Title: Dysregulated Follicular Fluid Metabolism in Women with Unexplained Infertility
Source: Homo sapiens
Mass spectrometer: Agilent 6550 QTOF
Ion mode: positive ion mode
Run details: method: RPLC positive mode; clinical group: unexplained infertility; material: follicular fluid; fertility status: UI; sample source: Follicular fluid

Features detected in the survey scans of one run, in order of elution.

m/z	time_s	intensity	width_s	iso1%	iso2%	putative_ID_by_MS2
142.9992	60	2.9e5	13	-	-
185.0631	60	2.6e5	13	-	-
127.0220	60	2.5e5	13	-	-
107.0420	60	2.1e5	13	2	2
129.9918	60	1.7e5	13	-	-
136.0623	60	9.7e4	9	-	-
175.0341	60	8.2e4	13	-	-
201.0402	60	7.8e4	13	-	-
172.0554	60	6.3e4	13	-	-
127.5549	60	5.9e4	17	-	-
128.0219	60	5.5e4	17	-	-
188.0329	60	5.4e4	13	9	-
115.0051	60	4.9e4	13	-	-
130.9771	60	3.5e4	17	-	-
143.9964	60	3.4e4	13	-	-
107.5425	60	3.3e4	21	-	-
140.0532	60	3.0e4	17	-	-
113.9620	60	2.8e4	17	-	-
119.0477	60	2.4e4	17	-	-
148.9424	60	2.3e4	21	-	-
141.9563	60	2.3e4	21	-	-
128.0734	60	2.2e4	21	-	-
176.0332	60	2.0e4	13	-	-
139.9857	60	1.8e4	17	-	-
203.0497	68	1.9e5	18	-	-
135.0005	68	6.0e4	12	-	-
365.1009	68	5.4e4	12	13	3
245.0709	68	2.3e4	12	10	-
136.0462	72	2.6e5	12	-	-
150.1098	72	2.6e4	17	-	-
152.0196	72	1.9e4	12	-	-
282.1154	72	1.9e4	12	-	-
114.0646	75	2.0e6	17	4	8
130.1069	75	3.2e5	16	-	-
132.0997	75	1.2e5	20	7	-
208.1509	75	5.9e4	25	10	-
158.0608	75	5.9e4	13	13	-
239.1023	75	5.6e4	17	9	6
132.0748	75	4.8e4	17	4	-
175.0873	75	4.6e4	13	12	-
227.1218	75	4.2e4	13	10	-	C8H15N6O2+
210.0468	75	2.8e4	13	-	-
176.0629	75	2.4e4	17	-	-
283.0662	75	2.4e4	17	-	-
120.0792	80	3.9e5	20	9	-	C8H10N+
166.0834	80	1.7e5	20	9	-
188.0674	80	7.8e4	29	-	-
103.0527	80	4.9e4	20	9	-
151.1417	80	1.9e4	17	-	-
146.0897	80	1.8e4	33	-	-
293.2395	85	8.1e4	17	15	-
158.1512	85	7.7e4	34	10	-
123.0530	85	2.6e4	21	-	-
153.0635	88	1.4e5	21	7	-
160.0941	88	6.3e4	21	9	-
142.9991	88	3.5e4	153	-	-
129.9917	88	2.4e4	160	-	-
173.0757	88	1.9e4	34	8	-
162.1100	92	4.7e5	21	7	1
130.0842	92	4.4e4	29	9	-
135.0452	92	1.9e4	20	-	-
187.1033	92	1.9e4	16	-	-
181.0694	96	9.8e4	33	9	-
120.0424	96	2.9e4	34	-	-
169.0944	100	2.8e4	45	-	-
113.1055	100	1.9e4	17	-	-
104.1058	104	1.0e6	23	5	-
118.0849	113	1.7e6	25	5	-
258.1067	120	8.6e4	21	9	2	C8H21NO6P+
138.0527	125	6.7e4	28	9	-
187.1413	129	2.0e4	29	12	-
236.1457	129	1.9e4	26	13	-
195.0850	137	2.2e5	43	9	1
107.0422	137	2.8e4	168	-	-
136.0621	137	2.0e4	120	-	-
153.0636	142	1.7e5	33	-	-
154.0479	142	7.1e4	37	8	-
183.1096	142	2.8e4	35	11	-
194.0784	142	2.5e4	37	-	-
108.0427	142	2.1e4	37	9	-
136.0374	146	9.4e4	33	7	-
204.1200	150	2.3e5	40	10	1
217.1012	150	4.0e4	71	9	3
197.1251	154	3.5e4	60	13	-
195.1109	181	2.8e4	46	13	-
144.0997	188	4.2e5	27	7	-
102.0899	192	5.4e4	54	-	-
202.1775	197	3.0e6	54	11	1
302.1919	197	2.2e4	107	19	3
347.0829	210	5.4e4	104	18	3
144.0783	212	5.8e4	59	12	-
146.0577	212	4.7e4	59	10	-
188.0678	216	4.5e5	59	10	1
247.1408	216	3.8e5	59	14	2
118.0631	216	7.4e4	59	8	-
760.1427	228	1.3e5	33	28	61
851.2098	228	2.3e4	39	40	15
100.0744	233	7.6e5	39	5	-
331.0878	233	6.1e4	33	19	-
646.2632	235	1.1e5	24	72	-
975.3895	235	3.5e4	47	46	13
775.2282	235	1.9e4	50	39	15
208.1319	246	1.2e7	51	22	2
635.2791	246	4.8e6	21	30	6
259.0697	246	9.4e5	31	11	1
952.4161	246	8.3e5	17	49	12
657.2605	246	3.6e5	21	28	5
180.0992	246	3.5e5	24	10	1
340.1241	246	2.4e5	35	14	2
138.0525	246	1.5e5	26	8	-
166.0834	246	1.0e5	26	10	-
179.0913	246	1.0e5	24	-	-
177.0883	246	7.1e4	31	13	-
203.0070	246	6.5e4	26	7	-
123.0418	246	6.0e4	26	7	-
230.1115	246	5.3e4	31	-	-
654.2512	246	5.1e4	26	62	-
990.3605	246	4.8e4	26	42	12
812.8196	246	4.6e4	23	76	-
231.0382	246	4.3e4	31	11	-
281.0505	246	4.1e4	31	13	-
149.0572	246	3.3e4	31	-	-
996.3766	246	3.2e4	26	43	13
495.6829	246	2.1e4	21	53	-
167.0676	246	2.1e4	35	10	-
318.1428	249	8.7e5	51	13	2
974.3882	249	7.1e4	47	-	-
362.1051	249	3.3e4	56	20	-
679.2406	249	3.0e4	26	33	7
156.0996	259	1.6e6	17	7	-
231.1166	259	5.3e4	31	10	-
229.1512	263	1.1e5	21	12	-
227.1718	266	1.7e5	17	12	-
202.1769	266	4.6e4	46	12	-
245.0959	266	4.3e4	21	10	-
247.1399	266	3.8e4	32	-	-
211.1398	266	3.0e4	45	12	-
224.1248	266	2.8e4	17	-	-
346.2176	269	2.0e5	17	17	-	C17H32NO6+
261.1271	269	1.4e5	21	11	2
239.1451	269	4.6e4	17	12	-
118.0848	273	9.7e4	71	-	-
111.0785	273	3.4e4	89	-	-
222.0282	273	3.1e4	25	13	32
281.1012	277	1.5e5	25	14	31
232.1508	277	6.8e4	29	13	-
291.1909	277	2.2e4	22	22	-
272.1819	280	1.9e5	23	14	-
245.1324	280	1.4e5	18	9	-
213.1430	280	2.5e4	26	-	-
114.0897	284	3.5e6	26	6	-
259.1112	284	8.4e4	23	10	-
123.0785	284	4.5e4	174	11	-
338.1460	284	2.4e4	25	19	-
158.1152	288	2.4e5	19	8	-
363.2116	288	1.7e5	25	20	-
446.2321	288	4.2e4	19	24	-
224.0803	288	2.3e4	22	14	29
207.0541	288	1.8e4	22	-	-
246.2030	292	4.3e5	36	12	1
275.1427	292	1.8e5	26	10	-
346.1729	292	1.0e5	22	19	-
109.0995	292	5.9e4	30	8	-
280.1502	292	3.6e4	22	-	-
253.1604	292	3.1e4	18	16	-
363.1576	292	2.8e4	18	15	-
287.1009	292	2.8e4	36	16	-
358.2026	292	2.3e4	14	21	-
288.1761	292	2.0e4	26	-	-
344.2018	292	1.8e4	22	32	-
257.0531	296	2.5e4	22	15	-
159.0775	296	2.3e4	29	13	-
185.1259	299	6.1e5	17	10	1
126.0893	299	4.2e5	25	7	-
125.1048	299	8.4e4	17	-	-
102.1260	299	5.0e4	22	7	-
241.1509	299	4.8e4	14	12	-
207.1070	299	4.7e4	17	-	-
289.1217	299	4.3e4	22	12	-
259.1475	299	4.0e4	19	12	-
165.0867	299	1.8e4	26	-	-
305.1529	303	2.3e5	13	12	3
283.1710	303	1.1e5	13	-	-
246.1661	303	8.3e4	21	13	-
236.1376	303	6.2e4	21	20	31
300.1977	303	5.3e4	13	16	-
273.1263	303	3.8e4	26	12	-
143.1153	303	2.6e4	17	-	-
316.2078	306	1.5e6	18	16	2
314.1551	306	6.6e4	24	17	-	C13H25NNaO6+
244.1866	306	4.2e4	18	14	-
289.1585	309	1.7e5	18	11	2
217.1665	309	8.7e4	21	16	3
236.1602	309	8.5e4	17	15	-
299.0980	309	3.5e4	31	19	-
267.1760	309	3.2e4	18	-	-
303.1370	313	7.1e4	17	14	-
361.1954	313	4.4e4	25	24	-
195.1344	313	2.7e4	43	17	-
170.1150	317	3.4e5	14	9	-
